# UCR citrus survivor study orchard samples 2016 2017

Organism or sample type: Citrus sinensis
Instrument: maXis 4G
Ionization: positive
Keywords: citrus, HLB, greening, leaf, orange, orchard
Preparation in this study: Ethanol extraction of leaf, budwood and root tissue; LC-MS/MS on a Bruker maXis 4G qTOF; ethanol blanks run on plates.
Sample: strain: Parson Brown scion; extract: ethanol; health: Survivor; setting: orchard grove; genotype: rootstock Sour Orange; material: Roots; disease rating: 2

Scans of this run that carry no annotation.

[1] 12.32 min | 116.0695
strong (>30%): 116.0698
medium (5-30%): 74.9372 87.0431 92.9499 110.9553
weak (<5%): 95.9465

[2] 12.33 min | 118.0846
strong (>30%): 118.0846
medium (5-30%): 112.9552

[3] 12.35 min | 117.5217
strong (>30%): 76.9327 92.9480

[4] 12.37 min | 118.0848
strong (>30%): 118.0839
weak (<5%): 77.9391 94.9311

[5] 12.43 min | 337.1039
strong (>30%): 335.2169 337.1030
medium (5-30%): 169.0206 181.0744 190.9050 254.8511 265.1262 268.8474 288.8658 306.8644 313.8727 313.8997 335.1154 335.3049

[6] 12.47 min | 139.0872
strong (>30%): 86.0594 98.0735 116.9761 118.9658 122.0649 139.0843

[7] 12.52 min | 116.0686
strong (>30%): 116.0682
medium (5-30%): 74.9370
weak (<5%): 94.9415

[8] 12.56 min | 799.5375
strong (>30%): 799.5299
medium (5-30%): 124.9971 138.0567 203.1242 285.8092 335.2473 387.2228 438.9777 519.2827 521.3029 587.6144 631.4750 706.5427 711.8712 756.5530 795.4946
weak (<5%): 683.4511 700.5391

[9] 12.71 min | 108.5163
strong (>30%): 99.5145 108.5175

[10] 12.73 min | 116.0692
strong (>30%): 116.0700
weak (<5%): 100.0747

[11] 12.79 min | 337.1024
strong (>30%): 337.1017
medium (5-30%): 82.9411 94.0615 161.9653 190.9085 216.0933 242.8444 278.8807 289.8528 295.1479 302.7996 335.0835 335.1668
weak (<5%): 288.8704 335.1371

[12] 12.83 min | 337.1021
strong (>30%): 337.1026
medium (5-30%): 175.1354 193.1729 218.9331 277.0934 281.8888 296.2896 310.8722

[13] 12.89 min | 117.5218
strong (>30%): 94.9434

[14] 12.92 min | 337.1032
strong (>30%): 337.1033
medium (5-30%): 95.0840 110.0738 190.9715 228.8912 233.0784 252.1572 279.1441 289.9999 309.8622 329.8847
weak (<5%): 335.1925

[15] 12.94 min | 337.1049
strong (>30%): 337.1032
medium (5-30%): 158.9547 168.1087 182.9221 241.0962 257.0218 290.8520 294.9284 311.8699 312.1195 331.8791 335.1331 335.2133

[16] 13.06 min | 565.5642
strong (>30%): 282.2785 310.3105 565.5668
medium (5-30%): 281.2937 283.2811 299.3063 300.3093 309.3248 311.3139 327.3333
weak (<5%): 226.9598 243.7214 261.1453 282.2177 284.2839 327.3028 342.7635

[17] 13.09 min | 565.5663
strong (>30%): 282.2779 310.3100 565.5664
medium (5-30%): 281.2976 283.2832 299.3049 309.3246 311.3127 327.3359
weak (<5%): 209.9173 300.3077 309.2921 310.2384 328.3337

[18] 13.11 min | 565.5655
strong (>30%): 282.2781 310.3098 565.5670
medium (5-30%): 281.2955 283.2826 299.3056 309.3257 311.3120 327.3341
weak (<5%): 300.3103 328.3405

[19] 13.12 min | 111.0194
strong (>30%): 88.0040 97.0087 106.0129
medium (5-30%): 78.9987 79.9899 87.0061 89.0005 89.8600 97.0312 98.0074 100.0093 100.0349 101.0116 107.0135 109.0170 111.0205
weak (<5%): 74.9352 75.9440

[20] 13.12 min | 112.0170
strong (>30%): 97.0083 98.0065 106.0139
medium (5-30%): 78.9988 79.9951 88.0032 88.0634 89.0002 97.0290 100.0131 101.0133 107.0112 109.0182
weak (<5%): 96.0431 105.9741 106.1432

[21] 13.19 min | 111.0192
strong (>30%): 97.0089 106.0137
medium (5-30%): 88.0044 89.0003 98.0060 106.9697 107.0124 109.0194 111.0209
weak (<5%): 85.0426 88.0315 101.9500 104.0948 109.0928

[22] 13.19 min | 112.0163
strong (>30%): 97.0075 98.0065 106.0135
medium (5-30%): 78.9980 88.0039 88.9996 89.0182 90.0009 100.0121 101.0087 101.8631 104.9349 107.0125 109.0183 110.0170
weak (<5%): 86.0354

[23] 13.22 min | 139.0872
strong (>30%): 139.0902
medium (5-30%): 87.0537 94.0643 97.0743 99.0637 110.0718 115.9643 116.9687 119.9520 121.9598 127.9622 134.0443 134.9940

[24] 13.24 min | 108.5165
strong (>30%): 99.5112 108.5155

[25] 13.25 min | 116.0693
strong (>30%): 116.0690
medium (5-30%): 95.9463

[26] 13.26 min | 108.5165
strong (>30%): 97.0098 106.0145

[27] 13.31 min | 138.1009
strong (>30%): 138.1021
medium (5-30%): 81.0735 118.9724 119.9671 120.0536 135.0622
weak (<5%): 122.0829

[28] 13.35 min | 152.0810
strong (>30%): 152.0840
medium (5-30%): 83.0574 110.0741 123.0887 124.0890 125.0835 125.1070 134.0709 135.0845

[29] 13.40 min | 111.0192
strong (>30%): 88.0044 97.0096 98.0082 106.0140 109.0161 111.0201
medium (5-30%): 78.9983 79.9955 87.9772 89.0007 100.0102 101.0119 107.0093 108.0137
weak (<5%): 106.1046 109.1306

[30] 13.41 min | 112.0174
strong (>30%): 88.0034 97.0083 106.0139
medium (5-30%): 78.9959 98.0077 99.0682 100.0048 101.0089 107.0136 109.0172 110.0152
weak (<5%): 97.0910 102.9543

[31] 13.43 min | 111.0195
strong (>30%): 88.0042 97.0085 106.0146
medium (5-30%): 78.9983 84.9920 89.0024 89.0376 97.9865 98.0062 100.0124 100.9722 101.0120 107.0108 108.0155 109.0177 111.0201
weak (<5%): 102.9515

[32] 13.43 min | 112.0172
strong (>30%): 88.0032 97.0086 106.0134
medium (5-30%): 89.0008 98.0065 99.0041 100.0123 107.0110 109.0184 110.0128 112.0182
weak (<5%): 78.9979 88.0706 89.9987 90.9866 101.0107

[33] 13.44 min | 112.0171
strong (>30%): 88.0036 97.0077 98.0048 109.0165
medium (5-30%): 78.9983 88.0779 90.9988 96.8869 100.0123 105.9870 106.0134 107.0117 110.0156 112.0188

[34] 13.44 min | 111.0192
strong (>30%): 88.0035 97.0074 98.0089 106.0145 109.0164
medium (5-30%): 79.0009 89.0036 93.0461 100.0112 101.0085 107.0152 111.0199

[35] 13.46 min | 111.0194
strong (>30%): 88.0049 97.0090 106.0128
medium (5-30%): 89.0022 98.0073 100.0100 104.8469 107.0088 109.0130 111.0231
weak (<5%): 106.8906

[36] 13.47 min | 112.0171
strong (>30%): 97.0083 98.0071 106.0134
medium (5-30%): 78.9983 79.9979 88.0034 99.0035 101.0069 109.0170 110.0142
weak (<5%): 86.0590 92.0057 94.0270 107.0122 109.8712 110.0448

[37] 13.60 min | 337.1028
strong (>30%): 337.1046
medium (5-30%): 90.9771 115.9649 138.9037 158.9694 162.0847 167.1424 168.8657 179.1806 184.8890 201.0777 219.8863 221.0676 233.0878 259.1165 299.1320 335.1114 335.1567

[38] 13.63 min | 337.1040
strong (>30%): 337.1064
medium (5-30%): 80.9444 107.9752 168.0176 180.0819 199.0821 199.9881 200.0224 200.9723 311.9486 335.2145 335.2654
weak (<5%): 298.9223

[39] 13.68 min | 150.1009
strong (>30%): 150.0979
medium (5-30%): 80.9455 107.0479 108.0548 111.0653 121.0502 130.0692 133.0751 135.0543
weak (<5%): 107.9629

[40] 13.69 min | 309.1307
strong (>30%): 309.1314
medium (5-30%): 80.9496 82.9445 91.9792 98.9177 110.0682 139.1129 140.8988 156.9919 175.1508 195.0052 205.0431 227.1205 235.2026 259.1535 261.9321 290.1531 306.7884

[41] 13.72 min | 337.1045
strong (>30%): 82.9427 107.9625 158.9613 167.9355 218.0867 297.0616 319.3038 335.1257 335.1621

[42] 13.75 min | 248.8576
strong (>30%): 80.9459
medium (5-30%): 82.9411 107.9660 161.1062 162.9036 164.0718 173.1071 203.0935 203.9498 221.9768 247.1438 247.1707
weak (<5%): 96.0181 221.9165

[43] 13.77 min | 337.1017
strong (>30%): 337.1015
medium (5-30%): 82.9411 83.0860 105.0300 140.0603 167.9025 174.1524 203.0648 271.9815 277.1280 313.9471 335.2223
weak (<5%): 200.0035 310.1455

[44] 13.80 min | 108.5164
strong (>30%): 88.0032 92.9475 106.0147

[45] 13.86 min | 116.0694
strong (>30%): 116.0714
medium (5-30%): 98.0989 110.9582
weak (<5%): 76.9330 91.9613

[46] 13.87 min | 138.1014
strong (>30%): 138.0978
medium (5-30%): 111.0915 121.0770 136.0894

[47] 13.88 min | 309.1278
strong (>30%): 309.1271
medium (5-30%): 80.9430 82.9454 107.9651 123.0394 132.0539 158.9647 199.0986 239.0659 240.8980 240.9588 247.1338 264.1031 282.8406 288.8493 307.0308 307.2123
weak (<5%): 268.2968

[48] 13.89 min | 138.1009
strong (>30%): 138.1012
medium (5-30%): 80.9445 86.0622 110.1005
weak (<5%): 97.0435 110.0762 114.0484 116.9714

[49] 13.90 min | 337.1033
strong (>30%): 337.1047
medium (5-30%): 80.9505 235.2451 251.1166 268.8532 268.9584 290.8672 292.2885 292.9663 298.0912 312.8399 335.0777 335.1452 335.2025

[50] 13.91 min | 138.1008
strong (>30%): 138.1010
medium (5-30%): 80.9438 97.0380 111.0706 116.9722 122.0868 123.0842 128.0227
weak (<5%): 118.9679

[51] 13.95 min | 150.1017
strong (>30%): 80.9465 150.0996
medium (5-30%): 82.9335 110.0832 110.9146 124.0916 133.0735

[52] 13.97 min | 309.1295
strong (>30%): 309.1319
medium (5-30%): 80.9482 82.9461 90.9780 95.0814 106.0391 123.0514 128.0679 140.9046 158.9620 184.9043 230.1225 241.0782 248.2291 249.0525 283.1685 307.1088 307.1715

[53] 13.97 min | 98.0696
strong (>30%): 98.0693
medium (5-30%): 92.9469
weak (<5%): 88.0025

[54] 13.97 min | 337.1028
strong (>30%): 337.1070
medium (5-30%): 114.0884 119.0824 125.0173 158.9617 173.0822 181.8775 205.0868 221.0947 249.9570 269.9977 271.8481 282.2549 305.1743 335.2171 335.2618

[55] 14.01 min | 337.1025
strong (>30%): 337.1031
medium (5-30%): 90.9748 138.0543 139.9906 158.9646 179.0703 188.9205 218.9362 249.1344 255.1248 279.0120 291.8476 296.0229 335.2067
weak (<5%): 240.1173 256.9531 268.8452

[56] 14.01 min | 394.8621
strong (>30%): 158.9632 226.9460
medium (5-30%): 80.9453 82.9405 90.9755 107.0464 159.0151 190.0928 190.9022 206.8793 226.0462 227.9547 268.9628 353.2050 379.3183 393.0378 393.2193 393.3034

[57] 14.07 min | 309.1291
strong (>30%): 309.1270
medium (5-30%): 80.9447 82.9410 90.9739 138.9047 158.9655 182.0189 214.0951 226.9542 229.1259 268.1597 269.0976 270.3116
weak (<5%): 165.0966 220.9506 240.9697 261.2333

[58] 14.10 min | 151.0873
strong (>30%): 122.0748 123.0953 151.0891
medium (5-30%): 92.0483 110.0889 118.0523 132.0805 133.0498

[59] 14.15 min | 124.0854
strong (>30%): 124.0855
weak (<5%): 83.0610

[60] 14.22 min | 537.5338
strong (>30%): 282.2785 537.5344
medium (5-30%): 281.2926 283.2824 299.3069
weak (<5%): 300.3047

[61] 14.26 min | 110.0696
strong (>30%): 97.0092 110.0695
medium (5-30%): 88.0019 92.9348 100.0144 106.0154 107.0130

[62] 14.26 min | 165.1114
strong (>30%): 124.0839 165.1120
medium (5-30%): 82.0641 84.0577 119.9724 121.0929 123.0871 125.0748 148.0822

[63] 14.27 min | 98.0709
strong (>30%): 98.0710
medium (5-30%): 96.0083

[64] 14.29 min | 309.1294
strong (>30%): 309.1293
medium (5-30%): 80.9437 82.9426 90.9782 108.9888 118.0726 140.8981 171.0174 174.9338 188.9508 194.1097 208.9091 209.0577 223.1446 277.2206 293.2042 307.1552 307.2537

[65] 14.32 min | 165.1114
strong (>30%): 165.1104
medium (5-30%): 119.9678 121.9681 122.0589 123.0869 123.0996 124.0912 125.0796 131.0628 137.0853 137.9809 138.1041 149.0898 150.0711
weak (<5%): 148.0737

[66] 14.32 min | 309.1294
strong (>30%): 309.1293
medium (5-30%): 82.9432 90.9693 140.9001 142.9007 152.1507 156.9846 158.8781 174.0523 195.0273 212.1577 242.9193 268.3073 291.1514 307.0883 307.1895
weak (<5%): 238.8911

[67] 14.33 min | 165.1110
strong (>30%): 165.1115
medium (5-30%): 80.9565 111.0526 119.9738 123.0664 124.0864 125.0829 145.9634 148.0821 149.0768
weak (<5%): 97.0612 108.0313 123.0945 144.9946 147.9316

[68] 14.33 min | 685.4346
strong (>30%): 685.4351
weak (<5%): 80.9475 161.0162 175.9516 188.9023 216.9186 322.9260 410.7669 430.9968 514.9715 516.8931 537.3992 552.3420 559.5165 597.9561 665.4156 665.4663 683.8276

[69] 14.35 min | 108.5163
strong (>30%): 98.9479 108.5171

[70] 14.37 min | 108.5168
strong (>30%): 99.5105 108.5190

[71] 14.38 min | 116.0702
strong (>30%): 116.0693
medium (5-30%): 74.9369

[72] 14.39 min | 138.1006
strong (>30%): 138.0992
medium (5-30%): 110.0680 118.0639 122.0811

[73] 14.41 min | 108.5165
strong (>30%): 107.9546 108.0766

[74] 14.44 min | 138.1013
strong (>30%): 138.0994
medium (5-30%): 108.0802 124.0526
weak (<5%): 80.9491 98.0598 98.0967 116.9732 121.0753
